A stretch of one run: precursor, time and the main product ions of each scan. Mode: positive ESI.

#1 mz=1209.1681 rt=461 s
LARGE (10-100%): m/z 120.080 129.102 136.076 183.149 185.089 189.083 197.132 199.109 199.175 226.079 265.123 300.151 306.124 366.137 397.198 409.872 816.450 821.456

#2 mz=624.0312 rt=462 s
SMALL (0-10%): m/z 393.970 455.986 475.991 477.989 558.015
LARGE (10-100%): m/z 540.005 622.029

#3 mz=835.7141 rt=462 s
LARGE (10-100%): m/z 104.052 110.071 120.080 129.102 130.105 136.076 169.097 171.114 185.164 187.105 199.179 209.100 213.086 226.119 240.133 244.090 315.171 328.111

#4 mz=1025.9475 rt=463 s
LARGE (10-100%): m/z 110.072 120.080 121.082 129.102 136.076 141.102 155.084 159.091 169.097 173.130 183.147 204.083 227.107 244.099 261.158 267.113 616.172 743.382

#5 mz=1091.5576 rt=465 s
LARGE (10-100%): m/z 120.082 129.102 136.076 138.056 144.065 159.091 200.103 211.106 230.115 235.105 258.103 272.164 616.177 652.002 652.335 675.684 676.336 912.980

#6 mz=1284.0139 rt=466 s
LARGE (10-100%): m/z 104.052 120.081 129.101 235.107 255.096 273.108 284.123 302.135 358.200 386.192 387.194 515.234 598.271 616.174 669.306 687.312 1043.557 1092.087

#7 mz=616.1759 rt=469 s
SMALL (0-10%): m/z 120.081 327.196 372.866 433.024 498.143 499.147 521.569 525.813 544.152 555.168 557.253 557.361 559.177 601.162 614.177
LARGE (10-100%): m/z 557.162 558.165 616.176

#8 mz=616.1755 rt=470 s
SMALL (0-10%): m/z 104.053 172.114 240.152 285.157 345.989 455.751 498.154 499.151 512.268 516.072 555.166 557.243 559.169 591.839 614.177
LARGE (10-100%): m/z 557.163 558.161 616.176

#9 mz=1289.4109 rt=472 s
LARGE (10-100%): m/z 102.055 120.079 129.101 215.140 217.079 243.133 255.098 273.108 358.196 364.148 386.191 387.194 515.235 598.271 616.279 669.306 670.307 1043.054

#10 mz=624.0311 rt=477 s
SMALL (0-10%): m/z 393.971 475.993 477.989 558.015
LARGE (10-100%): m/z 540.004 622.029

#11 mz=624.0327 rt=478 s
SMALL (0-10%): m/z 393.969 455.985 475.992 477.989 558.017
LARGE (10-100%): m/z 540.005 622.029

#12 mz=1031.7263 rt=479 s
LARGE (10-100%): m/z 120.081 129.101 136.077 159.092 201.120 213.085 235.107 243.132 255.096 273.107 326.176 358.201 386.191 389.214 515.232 669.302 791.899 819.925

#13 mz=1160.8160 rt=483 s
LARGE (10-100%): m/z 110.070 120.081 130.062 136.074 203.101 219.146 231.098 247.143 257.094 275.107 344.181 386.134 389.217 404.149 517.227 646.273 969.536 1043.059

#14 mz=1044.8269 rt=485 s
LARGE (10-100%): m/z 120.080 129.102 136.075 159.091 173.093 175.087 183.151 189.071 231.097 235.107 243.131 244.092 247.141 257.093 346.139 386.137 404.148 517.227

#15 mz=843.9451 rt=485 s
LARGE (10-100%): m/z 110.071 120.080 129.102 130.067 132.080 136.073 159.089 169.095 183.149 197.129 199.178 201.121 211.147 213.087 230.116 242.147 244.093 254.147

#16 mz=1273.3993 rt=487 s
LARGE (10-100%): m/z 120.082 138.054 201.123 204.085 217.095 231.095 255.098 273.108 284.125 326.167 358.188 386.190 387.189 515.236 516.237 598.272 669.303 1060.835

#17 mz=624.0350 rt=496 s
SMALL (0-10%): m/z 475.993 477.988 558.015
LARGE (10-100%): m/z 540.005 622.029

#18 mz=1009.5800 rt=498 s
LARGE (10-100%): m/z 120.080 129.101 136.074 141.100 142.100 143.117 187.142 197.129 199.177 201.121 204.089 205.063 213.163 228.136 242.145 299.173 315.131 743.403

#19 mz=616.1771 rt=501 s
SMALL (0-10%): m/z 129.100 137.079 188.090 221.045 254.090 300.994 301.922 305.084 338.009 353.172 413.247 458.450 486.843 555.164 614.188
LARGE (10-100%): m/z 557.164 558.164 616.175

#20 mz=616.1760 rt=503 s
SMALL (0-10%): m/z 101.060 193.031 293.206 331.907 533.898 558.212
LARGE (10-100%): m/z 110.037 136.062 301.001 475.988 494.434 498.137 499.153 557.167 558.169 559.156 614.177 616.172

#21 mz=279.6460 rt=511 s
LARGE (10-100%): m/z 97.964 98.985 104.107 105.108 112.991 125.000 136.932 149.014 154.941 156.892 158.040 162.946 166.064 180.954 181.027 183.913 184.073 240.100

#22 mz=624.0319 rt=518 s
SMALL (0-10%): m/z 455.986 475.993 477.989 558.014
LARGE (10-100%): m/z 540.004 622.029

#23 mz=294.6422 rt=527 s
LARGE (10-100%): m/z 112.994 116.970 117.958 166.062 182.934 184.072 196.929 197.931 202.940 206.921 208.932 225.932 237.991 239.997 252.955 253.015 256.004 274.015

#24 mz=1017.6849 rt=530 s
SMALL (0-10%): m/z 120.082 159.098 181.095 185.075 325.188 340.164 519.331 544.322 553.536 612.791
LARGE (10-100%): m/z 104.106 184.073 496.339 497.345 518.315 522.355 523.353 1017.681

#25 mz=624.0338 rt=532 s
SMALL (0-10%): m/z 393.969 475.992 477.987 558.014 624.030
LARGE (10-100%): m/z 540.006 622.029

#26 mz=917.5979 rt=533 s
SMALL (0-10%): m/z 159.091 267.289 308.293 420.284 421.289 463.297 482.311
LARGE (10-100%): m/z 266.282 284.295 339.289 340.292 419.253 438.297 439.301 462.295 480.308 481.310 482.358

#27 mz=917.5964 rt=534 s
SMALL (0-10%): m/z 129.102 159.092 198.049 216.062 265.253 308.292 463.298 482.311
LARGE (10-100%): m/z 266.283 284.294 339.289 340.292 420.286 438.298 439.299 462.296 480.307 481.311

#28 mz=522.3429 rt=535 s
SMALL (0-10%): m/z 124.996 185.071 339.279 504.331
LARGE (10-100%): m/z 104.105 184.070 522.341

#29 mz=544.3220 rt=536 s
SMALL (0-10%): m/z 184.069 340.283 487.257
LARGE (10-100%): m/z 104.104 146.977 339.279 485.250 486.253 544.321

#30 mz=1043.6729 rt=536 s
SMALL (0-10%): m/z 504.329 524.346 1043.673
LARGE (10-100%): m/z 104.104 184.068 522.341 523.343

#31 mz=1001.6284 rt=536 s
SMALL (0-10%): m/z 480.329 504.329
LARGE (10-100%): m/z 104.104 184.068 522.339 523.343

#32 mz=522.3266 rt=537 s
SMALL (0-10%): m/z 166.052 185.065 258.094 339.268 504.313
LARGE (10-100%): m/z 104.101 124.993 184.064 522.325

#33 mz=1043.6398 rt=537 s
SMALL (0-10%): m/z 504.312 524.328
LARGE (10-100%): m/z 104.101 184.062 522.323 523.326 1043.639

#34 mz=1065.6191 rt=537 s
SMALL (0-10%): m/z 184.062 486.235 522.321 546.307
LARGE (10-100%): m/z 104.101 485.232 544.304 545.305 1065.617

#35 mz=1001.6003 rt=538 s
SMALL (0-10%): m/z 481.316 482.325 504.312 524.326
LARGE (10-100%): m/z 104.101 184.061 480.314 522.322 523.324

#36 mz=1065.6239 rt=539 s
SMALL (0-10%): m/z 184.063 339.265 523.327 536.336 546.311
LARGE (10-100%): m/z 104.101 485.237 486.241 522.325 544.306 545.310 1065.626

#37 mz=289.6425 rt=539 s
LARGE (10-100%): m/z 98.980 124.992 130.991 163.009 166.055 170.905 181.014 184.062 196.919 198.936 199.925 206.916 214.928 237.979 239.974 240.085 252.938 255.990

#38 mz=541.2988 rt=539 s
SMALL (0-10%): m/z 180.946 184.062 240.086 340.271 441.211 475.183 504.248
LARGE (10-100%): m/z 104.101 146.973 339.267 485.235 486.239 504.318

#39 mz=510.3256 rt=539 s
SMALL (0-10%): m/z 124.993 185.065 207.958 327.272 337.256
LARGE (10-100%): m/z 104.101 184.063 510.328

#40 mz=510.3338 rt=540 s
SMALL (0-10%): m/z 124.994 155.019 173.013 185.069 223.951 258.099 327.272 334.972 337.258 338.269 492.316
LARGE (10-100%): m/z 104.104 184.065 510.332

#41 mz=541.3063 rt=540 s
SMALL (0-10%): m/z 162.941 203.034 211.106 240.087 339.213 340.281 362.256 441.224 475.193 505.328 511.769
LARGE (10-100%): m/z 104.102 146.976 184.066 339.274 485.243 486.243 504.322

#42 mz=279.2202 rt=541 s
LARGE (10-100%): m/z 104.102 112.985 118.915 124.994 136.927 149.016 154.934 156.886 158.008 162.942 164.944 166.052 180.950 184.065 192.948 203.936 207.997 210.959

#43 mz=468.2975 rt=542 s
SMALL (0-10%): m/z 95.085 152.050 233.054 272.044 444.092
LARGE (10-100%): m/z 98.982 124.013 139.116 155.009 184.070 237.058 296.285 301.937 327.280 327.329 328.287 329.281 407.256

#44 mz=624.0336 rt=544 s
SMALL (0-10%): m/z 393.969 455.987 475.993 477.988 558.015
LARGE (10-100%): m/z 540.005 622.029

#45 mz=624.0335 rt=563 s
SMALL (0-10%): m/z 393.971 455.986 475.991 477.989 558.015 624.032
LARGE (10-100%): m/z 540.006 622.029

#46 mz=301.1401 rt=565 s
LARGE (10-100%): m/z 104.982 118.917 121.014 136.931 137.007 138.928 150.037 153.004 154.939 162.947 180.950 184.076 192.955 210.963 219.087 221.103 226.017 230.054

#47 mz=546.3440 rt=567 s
SMALL (0-10%): m/z 123.117 125.001 162.942 184.071 291.225 342.300 461.255 506.353
LARGE (10-100%): m/z 104.105 146.980 341.298 487.270 488.273 546.341

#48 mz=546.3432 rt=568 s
SMALL (0-10%): m/z 105.108 147.079 229.923 247.203 285.950 342.302 443.243 487.334 489.277 506.357 543.324
LARGE (10-100%): m/z 104.105 146.980 184.068 341.298 487.271 488.271 546.342

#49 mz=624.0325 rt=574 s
SMALL (0-10%): m/z 393.970 475.992 477.988 558.015
LARGE (10-100%): m/z 540.006 622.029

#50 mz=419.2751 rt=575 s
SMALL (0-10%): m/z 112.061 125.037 135.918 158.170 177.126 192.959 193.087 207.073 222.965 235.065 263.888 286.357 333.177 352.867 370.987 373.219
LARGE (10-100%): m/z 313.202 419.275

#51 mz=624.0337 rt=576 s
SMALL (0-10%): m/z 393.969 475.991 477.988 558.014
LARGE (10-100%): m/z 540.005 622.029

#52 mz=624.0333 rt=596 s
SMALL (0-10%): m/z 393.970 455.985 475.990 477.988 558.016
LARGE (10-100%): m/z 540.005 622.029

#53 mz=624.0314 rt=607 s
SMALL (0-10%): m/z 393.970 475.992 477.988 558.015
LARGE (10-100%): m/z 540.007 622.030

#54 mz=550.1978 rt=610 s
LARGE (10-100%): m/z 147.996 184.072 185.938 201.936 211.916 212.925 227.944 229.924 230.933 239.947 240.956 247.942 255.941 257.961 273.956 285.953 286.953 335.156

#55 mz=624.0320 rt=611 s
SMALL (0-10%): m/z 393.970 415.970 455.988 475.992 477.988 558.017
LARGE (10-100%): m/z 540.006 622.029

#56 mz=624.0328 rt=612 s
SMALL (0-10%): m/z 393.970 455.986 475.992 477.987 558.017
LARGE (10-100%): m/z 540.004 622.028

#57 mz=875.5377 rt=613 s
LARGE (10-100%): m/z 113.002 120.078 129.105 135.030 139.088 169.025 186.087 195.119 231.114 273.165 313.272 314.281 339.290 342.184 369.190 407.256 433.266 474.269

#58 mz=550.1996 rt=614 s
LARGE (10-100%): m/z 104.108 125.000 168.931 184.075 184.933 185.072 209.935 211.917 227.943 229.926 239.945 245.960 247.937 252.081 252.963 255.944 258.968 285.952

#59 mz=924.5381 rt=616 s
SMALL (0-10%): m/z 129.101 134.981 137.042 201.123 232.094 234.128 265.256 282.183 318.111 339.293 379.277 380.284 384.232 472.245 922.006
LARGE (10-100%): m/z 473.263 474.266 475.271

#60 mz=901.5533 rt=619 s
SMALL (0-10%): m/z 112.999 120.084 155.011 159.093 226.110 226.152 265.253 266.248 283.145 495.241 495.285 846.755
LARGE (10-100%): m/z 169.025 170.034 187.035 339.289 340.290 433.272

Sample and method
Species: Homo sapiens
MS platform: maXis
Preparation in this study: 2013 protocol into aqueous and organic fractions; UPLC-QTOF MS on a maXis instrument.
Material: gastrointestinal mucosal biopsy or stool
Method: aqueous extract, maXis
Dataset: Human dataset
Keywords: Human, Gastrointestinal tract
